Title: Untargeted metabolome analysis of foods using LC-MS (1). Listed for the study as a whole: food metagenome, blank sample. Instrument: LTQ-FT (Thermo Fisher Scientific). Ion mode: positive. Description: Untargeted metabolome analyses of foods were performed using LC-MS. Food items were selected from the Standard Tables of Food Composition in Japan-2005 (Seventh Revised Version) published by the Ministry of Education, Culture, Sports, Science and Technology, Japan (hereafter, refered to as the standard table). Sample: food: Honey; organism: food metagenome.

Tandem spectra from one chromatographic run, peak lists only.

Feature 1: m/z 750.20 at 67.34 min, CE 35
275.711=252 / 369.766=498 / 511.592=236 / 562.324=235 / 570.205=999 / 588.240=366 / 671.346=465 / 675.351=197 / 711.875=203 / 719.378=148 / 729.061=822 / 731.253=446 / 732.525=318 / 741.454=499

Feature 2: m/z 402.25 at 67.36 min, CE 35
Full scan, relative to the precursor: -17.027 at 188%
168.833=72 / 215.071=175 / 224.904=88 / 238.257=128 / 245.093=92 / 295.274=71 / 324.903=111 / 327.962=128 / 346.329=126 / 348.889=135 / 367.296=249 / 373.250=106 / 384.161=810 / 385.122=999

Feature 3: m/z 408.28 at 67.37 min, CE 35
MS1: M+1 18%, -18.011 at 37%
267.303=77 / 272.330=85 / 296.348=61 / 297.346=65 / 318.238=87 / 323.153=216 / 324.173=91 / 337.206=219 / 364.114=127 / 367.006=148 / 372.962=260 / 390.129=999 / 391.149=537 / 399.166=165

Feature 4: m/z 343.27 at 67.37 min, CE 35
240.223=363 / 252.903=10 / 255.122=30 / 271.149=25 / 307.273=50 / 325.238=999 / 326.322=21 / 333.751=13 / 334.794=14

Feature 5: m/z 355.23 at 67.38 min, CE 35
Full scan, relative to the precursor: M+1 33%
175.005=18 / 221.041=25 / 225.148=36 / 235.119=32 / 239.225=28 / 243.173=45 / 295.208=24 / 299.185=53 / 309.184=20 / 313.027=44 / 313.869=166 / 319.240=24 / 337.198=999 / 346.171=18

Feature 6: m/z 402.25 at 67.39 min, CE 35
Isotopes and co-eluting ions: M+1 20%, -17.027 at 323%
200.103=59 / 215.002=132 / 272.329=90 / 296.358=75 / 307.670=51 / 311.954=289 / 312.769=95 / 320.220=74 / 343.393=54 / 353.049=153 / 367.095=155 / 374.269=93 / 384.164=339 / 384.974=999

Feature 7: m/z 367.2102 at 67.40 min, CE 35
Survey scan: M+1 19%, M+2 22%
179.197=48 / 205.082=60 / 271.161=111 / 275.106=45 / 277.185=100 / 285.096=124 / 293.080=51 / 297.077=82 / 302.961=63 / 307.137=70 / 310.978=161 / 321.177=298 / 331.127=173 / 349.297=999

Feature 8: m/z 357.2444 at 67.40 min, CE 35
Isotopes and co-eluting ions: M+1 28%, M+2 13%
110.898=22 / 135.103=27 / 142.042=29 / 169.208=44 / 197.169=16 / 215.272=20 / 230.169=17 / 266.280=19 / 269.041=51 / 269.801=41 / 285.109=23 / 323.346=184 / 341.328=999 / 350.293=30

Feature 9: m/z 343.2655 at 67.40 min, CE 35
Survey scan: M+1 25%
130.970=19 / 199.109=14 / 210.819=10 / 213.017=18 / 228.871=14 / 273.088=79 / 288.744=36 / 290.180=18 / 307.194=22 / 325.252=999 / 325.982=20

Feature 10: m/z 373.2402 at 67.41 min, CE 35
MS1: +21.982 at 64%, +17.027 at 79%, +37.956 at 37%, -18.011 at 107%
135.123=527 / 287.173=184 / 355.322=999 / 356.162=350

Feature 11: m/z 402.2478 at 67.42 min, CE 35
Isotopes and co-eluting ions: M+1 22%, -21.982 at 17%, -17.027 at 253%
209.896=103 / 210.929=79 / 264.049=83 / 294.747=73 / 346.355=116 / 356.164=135 / 357.274=116 / 365.861=226 / 367.139=247 / 371.115=196 / 374.373=214 / 384.423=999 / 385.080=960 / 392.825=96

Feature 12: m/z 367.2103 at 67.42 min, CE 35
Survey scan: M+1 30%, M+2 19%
204.965=44 / 256.940=129 / 277.071=102 / 279.057=190 / 285.023=102 / 297.147=94 / 303.226=128 / 307.197=57 / 311.129=215 / 321.091=363 / 331.215=223 / 336.857=50 / 344.089=96 / 349.268=999

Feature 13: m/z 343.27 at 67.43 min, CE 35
191.134=33 / 211.130=18 / 240.250=321 / 245.055=37 / 253.120=49 / 255.211=13 / 259.141=19 / 275.216=28 / 297.181=12 / 303.050=13 / 307.382=83 / 308.216=25 / 325.264=999 / 326.162=47

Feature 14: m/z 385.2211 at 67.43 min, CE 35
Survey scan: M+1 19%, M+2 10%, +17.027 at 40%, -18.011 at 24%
114.008=80 / 232.046=68 / 270.028=108 / 291.240=81 / 296.271=213 / 312.228=109 / 327.083=76 / 336.896=169 / 355.315=101 / 358.271=81 / 366.016=93 / 368.125=999 / 368.978=114 / 377.329=109

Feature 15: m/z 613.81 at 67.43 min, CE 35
327.043=109 / 355.180=185 / 380.391=149 / 445.413=187 / 448.944=306 / 450.450=103 / 498.313=233 / 523.163=400 / 544.455=409 / 571.228=159 / 578.040=158 / 583.273=141 / 595.547=999 / 604.457=267

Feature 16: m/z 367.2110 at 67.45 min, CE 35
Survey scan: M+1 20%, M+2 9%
151.176=61 / 213.056=62 / 243.043=113 / 257.219=135 / 271.094=106 / 275.276=118 / 279.052=111 / 297.185=147 / 303.220=143 / 311.107=281 / 321.296=544 / 331.260=657 / 349.178=999 / 350.192=58

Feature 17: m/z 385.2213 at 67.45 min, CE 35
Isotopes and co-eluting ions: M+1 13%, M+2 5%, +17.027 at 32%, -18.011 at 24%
217.209=53 / 242.005=43 / 280.188=45 / 296.048=144 / 326.301=65 / 333.381=37 / 337.252=118 / 338.313=39 / 350.982=39 / 355.355=64 / 368.113=999 / 369.263=116 / 377.001=74 / 377.825=66

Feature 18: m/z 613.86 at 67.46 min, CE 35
202.783=129 / 312.011=138 / 414.968=199 / 433.376=129 / 468.491=292 / 481.400=265 / 493.857=145 / 553.478=183 / 566.836=129 / 567.513=129 / 595.253=999 / 596.380=934 / 598.068=519 / 604.905=353

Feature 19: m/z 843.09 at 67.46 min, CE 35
774.758=999 / 824.127=534

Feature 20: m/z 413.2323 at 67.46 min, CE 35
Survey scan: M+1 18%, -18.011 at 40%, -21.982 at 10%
240.260=210 / 277.702=121 / 291.286=158 / 299.303=143 / 311.223=190 / 313.016=160 / 319.201=133 / 325.368=300 / 327.366=203 / 339.336=366 / 353.196=164 / 367.320=119 / 377.309=268 / 395.104=999

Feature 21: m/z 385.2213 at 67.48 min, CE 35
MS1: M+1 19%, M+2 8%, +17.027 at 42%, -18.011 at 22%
175.946=74 / 244.101=28 / 283.232=55 / 296.278=100 / 328.015=81 / 337.242=102 / 340.398=126 / 350.137=90 / 350.953=90 / 353.779=27 / 364.363=24 / 368.311=999 / 369.203=195 / 377.084=54

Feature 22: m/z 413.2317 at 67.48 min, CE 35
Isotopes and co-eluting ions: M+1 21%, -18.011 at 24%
223.283=118 / 238.949=127 / 241.189=125 / 283.353=199 / 284.893=119 / 297.067=149 / 301.274=127 / 319.227=114 / 325.301=360 / 327.095=142 / 356.256=121 / 377.373=128 / 395.181=999 / 404.335=163

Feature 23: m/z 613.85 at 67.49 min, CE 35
347.178=265 / 432.893=385 / 443.179=283 / 448.514=185 / 454.708=269 / 493.583=155 / 523.928=213 / 541.080=140 / 554.077=204 / 572.814=135 / 576.849=163 / 594.776=364 / 596.270=999 / 601.862=562

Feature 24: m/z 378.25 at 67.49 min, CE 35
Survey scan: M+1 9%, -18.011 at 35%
135.180=73 / 141.173=73 / 169.051=105 / 171.013=94 / 290.238=77 / 291.268=96 / 292.299=70 / 303.246=91 / 318.178=152 / 329.209=88 / 330.313=104 / 342.822=351 / 360.241=999 / 361.042=484

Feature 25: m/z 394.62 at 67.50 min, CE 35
140.101=34 / 143.088=93 / 191.063=62 / 226.222=54 / 233.255=34 / 268.254=132 / 270.945=28 / 301.014=105 / 311.139=45 / 315.005=26 / 375.082=26 / 377.351=999

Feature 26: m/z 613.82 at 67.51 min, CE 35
437.314=235 / 500.234=684 / 522.539=703 / 523.955=453 / 578.209=512 / 595.330=493 / 596.328=724 / 597.271=176 / 606.848=999

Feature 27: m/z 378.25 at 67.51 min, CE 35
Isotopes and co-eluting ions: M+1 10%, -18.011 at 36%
123.062=99 / 145.070=213 / 150.936=89 / 183.091=73 / 198.051=72 / 210.904=56 / 288.067=53 / 293.022=106 / 333.263=109 / 337.271=58 / 343.289=158 / 347.288=52 / 360.023=999 / 361.269=446

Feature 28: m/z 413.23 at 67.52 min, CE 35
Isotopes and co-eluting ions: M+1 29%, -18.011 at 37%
133.022=59 / 237.302=85 / 249.109=112 / 255.134=141 / 284.954=66 / 297.155=85 / 299.232=109 / 311.205=161 / 322.967=80 / 325.194=363 / 339.161=90 / 341.225=71 / 353.276=65 / 395.277=999

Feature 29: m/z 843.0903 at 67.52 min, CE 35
278.336=999 / 466.511=223 / 499.503=469 / 603.448=171 / 610.412=692 / 656.234=487 / 713.138=321 / 798.951=205 / 806.174=548

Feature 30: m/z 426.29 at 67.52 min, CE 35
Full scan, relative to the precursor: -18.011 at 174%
145.104=246 / 297.260=292 / 311.242=163 / 325.209=157 / 336.057=184 / 354.190=212 / 379.925=265 / 380.981=152 / 382.973=176 / 384.983=467 / 390.480=246 / 395.252=202 / 408.246=999 / 408.901=163
